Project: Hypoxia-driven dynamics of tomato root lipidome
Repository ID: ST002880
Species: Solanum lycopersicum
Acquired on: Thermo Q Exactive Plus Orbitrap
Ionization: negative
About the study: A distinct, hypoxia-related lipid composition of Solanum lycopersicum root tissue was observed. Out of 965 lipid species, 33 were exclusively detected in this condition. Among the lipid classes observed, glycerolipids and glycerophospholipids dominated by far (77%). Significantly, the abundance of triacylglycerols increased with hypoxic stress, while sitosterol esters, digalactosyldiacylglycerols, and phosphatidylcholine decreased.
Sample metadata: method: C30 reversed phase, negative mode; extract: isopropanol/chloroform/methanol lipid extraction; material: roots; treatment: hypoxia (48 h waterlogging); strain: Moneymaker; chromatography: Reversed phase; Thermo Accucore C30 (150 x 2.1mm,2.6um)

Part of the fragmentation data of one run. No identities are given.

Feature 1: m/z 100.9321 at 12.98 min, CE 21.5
strong (>30%): 100.9321
weak (<5%): 93.1096

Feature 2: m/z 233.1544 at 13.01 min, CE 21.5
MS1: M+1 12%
strong (>30%): 233.1544
weak (<5%): 54.9111 69.0150 69.0202 72.8756 83.0488 84.0818

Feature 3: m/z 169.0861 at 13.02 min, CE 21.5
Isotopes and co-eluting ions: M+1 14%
strong (>30%): 70.8812 125.0959 169.0861
medium (5-30%): 68.9430 68.9537 68.9563 68.9589 68.9616 68.9642 115.9243

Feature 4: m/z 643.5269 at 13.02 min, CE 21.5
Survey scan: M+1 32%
strong (>30%): 112.9842
medium (5-30%): 68.9943 97.2692 219.4413
weak (<5%): 97.2635

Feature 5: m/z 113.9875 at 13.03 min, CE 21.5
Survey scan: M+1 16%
strong (>30%): 68.9943 69.9976
medium (5-30%): 113.9875

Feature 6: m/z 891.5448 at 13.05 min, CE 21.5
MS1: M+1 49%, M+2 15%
strong (>30%): 112.9842
medium (5-30%): 68.9943

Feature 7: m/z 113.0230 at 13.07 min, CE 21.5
strong (>30%): 68.9942

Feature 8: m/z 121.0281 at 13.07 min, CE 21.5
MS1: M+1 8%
strong (>30%): 69.0194 121.0282
medium (5-30%): 69.0236 97.2690
weak (<5%): 55.2479 97.2640 99.2932 114.7838 118.6604

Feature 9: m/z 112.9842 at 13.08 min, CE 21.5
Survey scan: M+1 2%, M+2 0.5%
strong (>30%): 68.9942
medium (5-30%): 112.9842

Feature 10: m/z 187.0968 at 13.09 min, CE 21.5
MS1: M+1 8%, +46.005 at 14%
strong (>30%): 125.0958 187.0968
medium (5-30%): 70.9095 143.8975 158.8922 159.8929
weak (<5%): 62.9409 145.9886

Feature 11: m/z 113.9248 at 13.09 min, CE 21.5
strong (>30%): 68.9943 69.9976 113.9249

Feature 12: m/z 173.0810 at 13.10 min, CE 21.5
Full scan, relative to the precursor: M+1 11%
strong (>30%): 111.0801 173.0809
medium (5-30%): 59.0125

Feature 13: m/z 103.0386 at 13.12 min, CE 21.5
strong (>30%): 57.0331
medium (5-30%): 59.0487 68.9555 103.0387

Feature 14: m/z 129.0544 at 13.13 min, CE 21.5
strong (>30%): 57.6424 71.6991 74.4258 85.0277 86.2039 97.2636 107.2239

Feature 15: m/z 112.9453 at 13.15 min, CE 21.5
strong (>30%): 68.9942

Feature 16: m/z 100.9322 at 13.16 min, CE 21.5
strong (>30%): 100.9322
medium (5-30%): 71.1806
weak (<5%): 52.6757 70.5661 71.4795

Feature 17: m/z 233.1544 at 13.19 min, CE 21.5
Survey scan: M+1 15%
strong (>30%): 233.1545
weak (<5%): 53.0635 159.8018 231.2256

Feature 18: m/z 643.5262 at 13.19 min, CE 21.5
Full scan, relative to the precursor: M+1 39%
strong (>30%): 112.9842
medium (5-30%): 68.9942

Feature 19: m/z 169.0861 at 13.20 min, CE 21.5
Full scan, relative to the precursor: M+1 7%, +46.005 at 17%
strong (>30%): 69.0845 125.0958
medium (5-30%): 71.0486 169.0857
weak (<5%): 161.8430

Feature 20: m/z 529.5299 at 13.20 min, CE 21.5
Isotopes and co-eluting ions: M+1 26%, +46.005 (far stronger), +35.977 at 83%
strong (>30%): 529.5329
medium (5-30%): 266.2487 270.2816 499.5217
weak (<5%): 223.2071 240.2338 241.2169 244.2666 256.0880 282.2432 305.3203 449.5120 481.5085 497.5046

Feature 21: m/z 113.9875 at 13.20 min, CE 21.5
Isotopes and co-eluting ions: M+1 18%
strong (>30%): 68.9942 69.9976
medium (5-30%): 113.9876

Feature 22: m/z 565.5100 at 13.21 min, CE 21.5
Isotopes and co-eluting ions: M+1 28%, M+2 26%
strong (>30%): 71.1953
medium (5-30%): 50.9449 56.5024 60.5872 94.6931 99.0417 132.3010 142.1547 310.5860 323.6390

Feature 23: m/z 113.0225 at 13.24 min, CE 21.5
strong (>30%): 68.9942

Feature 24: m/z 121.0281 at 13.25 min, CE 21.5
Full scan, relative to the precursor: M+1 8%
strong (>30%): 121.0281
medium (5-30%): 70.4303
weak (<5%): 58.2629 65.0622 66.8335 104.7102 113.7084

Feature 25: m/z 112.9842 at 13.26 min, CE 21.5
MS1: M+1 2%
strong (>30%): 68.9942
medium (5-30%): 112.9842

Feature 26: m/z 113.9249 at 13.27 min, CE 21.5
strong (>30%): 68.9942 69.9976 113.9248
weak (<5%): 97.9297

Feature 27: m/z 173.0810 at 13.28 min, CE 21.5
strong (>30%): 111.0803 173.0811
medium (5-30%): 99.9245 105.0586 116.9270 155.1958

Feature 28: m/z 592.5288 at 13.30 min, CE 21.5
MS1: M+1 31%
strong (>30%): 61.9868
medium (5-30%): 159.1338 202.1613 228.0536

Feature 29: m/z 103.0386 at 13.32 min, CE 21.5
strong (>30%): 57.0331
medium (5-30%): 59.0488 72.0773 103.0388

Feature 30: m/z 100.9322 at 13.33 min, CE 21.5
strong (>30%): 100.9322
medium (5-30%): 70.9266
weak (<5%): 52.9260

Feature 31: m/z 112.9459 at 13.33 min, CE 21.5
strong (>30%): 68.9942

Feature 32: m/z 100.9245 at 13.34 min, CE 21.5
strong (>30%): 100.9246
medium (5-30%): 54.9532 70.9986 71.0318 92.0873

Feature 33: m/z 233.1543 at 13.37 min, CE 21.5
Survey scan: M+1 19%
strong (>30%): 233.1544
medium (5-30%): 71.1966
weak (<5%): 55.7701 63.6206 83.0485 83.1783 83.8580 91.3458 219.0950

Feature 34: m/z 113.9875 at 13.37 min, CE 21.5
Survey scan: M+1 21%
strong (>30%): 68.9943 69.9976 70.8856
medium (5-30%): 106.9423 113.9876

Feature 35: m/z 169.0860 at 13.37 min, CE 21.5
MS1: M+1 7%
strong (>30%): 125.0959 169.0860
medium (5-30%): 71.0486 77.8750 123.0793

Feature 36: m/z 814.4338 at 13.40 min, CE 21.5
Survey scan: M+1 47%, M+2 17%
strong (>30%): 814.4316
medium (5-30%): 279.2331 415.8394 671.4584 754.3890 796.4189
weak (<5%): 82.8693 97.9985 621.4366 643.9743

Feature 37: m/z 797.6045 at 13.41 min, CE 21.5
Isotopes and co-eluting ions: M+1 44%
strong (>30%): 288.2926 737.5833
medium (5-30%): 81.9561 241.2170 466.2936

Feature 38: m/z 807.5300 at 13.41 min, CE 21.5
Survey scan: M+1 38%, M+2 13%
strong (>30%): 807.5300
weak (<5%): 66.9438 96.8665 107.1081 192.9035 618.4048 696.8793

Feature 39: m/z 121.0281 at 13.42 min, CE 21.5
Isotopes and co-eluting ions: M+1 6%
strong (>30%): 121.0281
weak (<5%): 84.8694 94.0284 118.1309

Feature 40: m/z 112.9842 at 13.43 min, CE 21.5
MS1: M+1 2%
strong (>30%): 68.9942
medium (5-30%): 112.9842

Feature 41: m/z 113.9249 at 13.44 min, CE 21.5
strong (>30%): 68.9943 69.9976 113.9249
medium (5-30%): 97.9298

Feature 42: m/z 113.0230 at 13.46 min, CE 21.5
strong (>30%): 68.9942

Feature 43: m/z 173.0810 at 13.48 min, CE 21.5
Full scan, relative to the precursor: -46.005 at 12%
strong (>30%): 111.0802 173.0808
medium (5-30%): 76.9677 88.0418 115.9192

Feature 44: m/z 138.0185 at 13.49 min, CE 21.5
strong (>30%): 138.0183
medium (5-30%): 108.0203 131.0945

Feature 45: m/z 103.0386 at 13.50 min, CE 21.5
strong (>30%): 57.0330
medium (5-30%): 59.0488 103.0385

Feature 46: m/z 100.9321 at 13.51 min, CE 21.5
strong (>30%): 100.9322
weak (<5%): 65.0910

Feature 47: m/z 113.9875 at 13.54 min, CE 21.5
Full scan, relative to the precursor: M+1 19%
strong (>30%): 68.9942 69.9976
medium (5-30%): 97.9299 99.9314 113.9873

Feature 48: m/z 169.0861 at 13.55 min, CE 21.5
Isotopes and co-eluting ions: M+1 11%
strong (>30%): 125.0959 169.0860
medium (5-30%): 70.8787 70.8830 71.0485 109.9112 120.8535

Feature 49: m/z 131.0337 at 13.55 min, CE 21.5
strong (>30%): 85.0645 87.0436 99.0721 113.9249 131.0338
medium (5-30%): 123.8895

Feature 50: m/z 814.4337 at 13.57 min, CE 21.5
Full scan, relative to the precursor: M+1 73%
strong (>30%): 754.3881 814.4351
medium (5-30%): 279.2333 391.2245 712.4926 796.4246
weak (<5%): 196.8942 622.5234

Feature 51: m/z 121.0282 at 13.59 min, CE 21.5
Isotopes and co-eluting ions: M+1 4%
strong (>30%): 121.0282
medium (5-30%): 70.7732 70.7780
weak (<5%): 55.1729 60.3638 64.6489 64.9804 68.5769 70.7847 108.1548

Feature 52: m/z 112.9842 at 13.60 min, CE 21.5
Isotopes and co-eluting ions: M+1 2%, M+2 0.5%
strong (>30%): 68.9942
medium (5-30%): 112.9842

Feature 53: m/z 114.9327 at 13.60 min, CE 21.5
strong (>30%): 68.9942 99.9245 114.9327
medium (5-30%): 61.0491 65.9882 97.9295

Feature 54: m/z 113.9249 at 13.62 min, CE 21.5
strong (>30%): 68.9943 69.9976 113.9246
medium (5-30%): 97.9294
weak (<5%): 57.0052 78.9856 102.0125

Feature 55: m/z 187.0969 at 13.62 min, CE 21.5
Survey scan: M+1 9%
strong (>30%): 125.0959 187.0968
medium (5-30%): 66.9894 143.8980 158.8921 159.8926
weak (<5%): 82.8814 101.8845 142.8964

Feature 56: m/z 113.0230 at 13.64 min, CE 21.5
strong (>30%): 68.9942

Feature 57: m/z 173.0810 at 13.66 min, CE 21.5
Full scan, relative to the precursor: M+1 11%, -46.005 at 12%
strong (>30%): 111.0803 173.0807
medium (5-30%): 99.9244

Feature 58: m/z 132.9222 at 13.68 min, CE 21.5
strong (>30%): 115.9193
medium (5-30%): 132.9221
weak (<5%): 116.9194

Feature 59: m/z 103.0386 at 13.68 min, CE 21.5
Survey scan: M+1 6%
strong (>30%): 57.0331 70.9264
medium (5-30%): 59.0489 78.1053 103.0384

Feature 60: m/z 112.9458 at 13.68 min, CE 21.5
strong (>30%): 68.9942

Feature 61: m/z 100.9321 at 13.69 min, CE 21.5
strong (>30%): 100.9320
weak (<5%): 90.1077

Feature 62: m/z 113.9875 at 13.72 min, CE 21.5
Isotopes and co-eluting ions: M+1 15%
strong (>30%): 68.9942 69.9976
medium (5-30%): 113.9875
weak (<5%): 90.9767

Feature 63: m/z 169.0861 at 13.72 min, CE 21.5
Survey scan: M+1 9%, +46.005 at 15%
strong (>30%): 125.0958 169.0858
medium (5-30%): 71.0484 77.0230 156.8421
